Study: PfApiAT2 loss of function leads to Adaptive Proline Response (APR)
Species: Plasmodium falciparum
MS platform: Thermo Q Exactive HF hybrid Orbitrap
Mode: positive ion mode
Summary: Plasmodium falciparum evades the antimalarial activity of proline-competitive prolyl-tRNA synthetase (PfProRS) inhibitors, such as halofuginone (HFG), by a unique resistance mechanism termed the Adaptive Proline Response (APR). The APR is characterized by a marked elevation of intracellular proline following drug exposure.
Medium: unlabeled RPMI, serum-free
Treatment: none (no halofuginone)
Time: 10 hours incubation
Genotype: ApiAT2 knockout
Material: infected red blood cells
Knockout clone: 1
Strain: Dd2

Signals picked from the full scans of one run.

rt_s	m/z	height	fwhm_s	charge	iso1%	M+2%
438	793.542	4.5e6	4	1	43	11
439	90.977	1.1e7	2	-	-	-
439	74.096	6.9e6	1	1	5	-
440	158.027	5.0e6	2	-	-	-
441	90.977	6.8e7	2	-	-	-
441	74.096	6.0e6	2	-	-	-
442	269.125	4.9e6	3	1	16	-
442	236.071	7.6e6	8	1	12	5
443	90.977	1.0e8	8	1	1	-
444	226.951	2.7e8	8	1	3	1
444	158.964	9.3e7	8	-	-	-
444	430.913	4.2e7	8	-	-	-
444	362.925	3.9e7	8	1	6	-
444	498.901	2.1e7	7	1	9	-
444	566.888	1.6e7	7	-	-	-
444	634.875	1.2e7	7	-	-	-
444	294.938	1.2e7	8	-	-	-
444	702.862	1.0e7	7	1	13	5
444	770.849	8.3e6	7	1	13	-
448	102.128	7.3e6	1	1	15	-
448	102.128	3.1e7	2	1	4	-
448	74.096	7.8e6	2	-	-	-
449	74.096	8.0e6	2	-	-	-
450	102.128	4.1e7	3	1	0	-
451	158.027	5.2e6	2	-	-	-
451	74.096	1.5e7	3	-	-	-
452	90.977	1.5e7	3	-	-	-
453	72.081	5.4e6	2	-	-	-
453	162.050	6.6e6	3	1	5	-
453	118.086	6.9e6	4	1	6	1
453	72.081	6.1e6	2	1	4	-
454	170.100	6.1e6	3	1	5	-
455	126.137	1.0e7	4	1	6	1
455	80.131	5.0e6	4	-	-	-
455	74.096	1.9e7	2	-	-	-
456	74.096	2.0e7	2	-	-	-
456	164.930	8.2e6	6	-	-	-
456	165.113	3.9e6	11	1	9	-
457	142.948	1.2e7	5	-	-	-
457	158.027	6.1e6	9	-	-	-
458	74.096	1.9e7	2	1	0	-
458	130.159	4.3e6	12	-	-	-
459	104.071	7.8e6	1	-	-	-
460	74.096	1.7e7	3	-	-	-
460	104.071	1.5e7	2	1	4	-
460	86.060	4.4e6	3	1	4	-
460	158.027	5.8e6	1	-	-	-
460	87.044	4.9e6	2	1	4	-
460	174.896	4.0e6	1	-	-	-
461	196.878	4.5e6	3	-	-	-
462	174.896	6.3e6	7	-	-	-
462	212.852	1.3e7	7	-	-	-
462	274.873	8.9e6	7	1	3	21
463	148.060	7.7e6	2	-	-	-
463	122.925	7.9e7	5	1	1	15
463	206.886	3.2e7	5	1	2	22
463	290.847	2.9e7	4	1	3	29
463	458.769	3.9e6	4	1	6	46
463	542.731	3.8e6	4	1	7	51
464	130.050	4.8e6	1	-	-	-
464	345.889	6.1e6	3	1	7	26
465	223.972	1.4e7	3	1	5	14
465	261.928	1.0e7	3	1	5	20
465	148.060	1.8e7	4	1	5	-
466	158.027	4.8e6	3	-	-	-
466	74.096	1.0e7	2	-	-	-
468	215.139	8.2e6	3	1	11	-
469	158.027	6.0e6	3	-	-	-
470	74.096	1.5e7	1	-	-	-
471	74.096	2.1e7	3	-	-	-
472	255.097	6.0e6	4	1	11	1
472	123.056	5.0e6	3	1	7	-
472	74.096	1.8e7	1	1	0	-
473	187.225	6.8e6	17	-	-	-
473	130.159	4.7e6	14	-	-	-
474	74.096	1.9e7	2	-	-	-
476	158.027	6.5e6	7	-	-	-
476	74.096	1.8e7	3	1	0	-
477	348.070	6.2e6	8	1	11	2
478	74.096	1.8e7	5	-	-	-
479	315.017	6.0e6	4	1	8	15
479	330.072	4.7e6	4	1	11	1
480	308.090	2.4e7	4	1	10	4
481	158.027	6.8e6	10	-	-	-
482	277.061	1.3e8	6	1	8	9
482	132.065	6.7e6	3	1	5	-
483	261.087	9.2e7	6	-	-	-
483	516.163	5.1e6	4	-	-	-
483	130.086	1.1e7	1	-	-	-
483	517.156	3.9e6	4	1	18	-
483	240.103	4.2e6	3	-	-	-
483	239.106	6.9e8	5	1	9	4
483	477.204	7.6e7	3	1	18	7
483	499.186	3.3e7	4	1	19	9
483	515.160	2.5e7	4	-	-	-
483	737.284	1.1e7	3	1	31	17
483	74.096	4.6e6	3	-	-	-
485	133.061	4.6e6	3	-	-	-
486	368.184	2.8e7	2	1	14	4
486	298.154	9.2e6	2	1	10	5
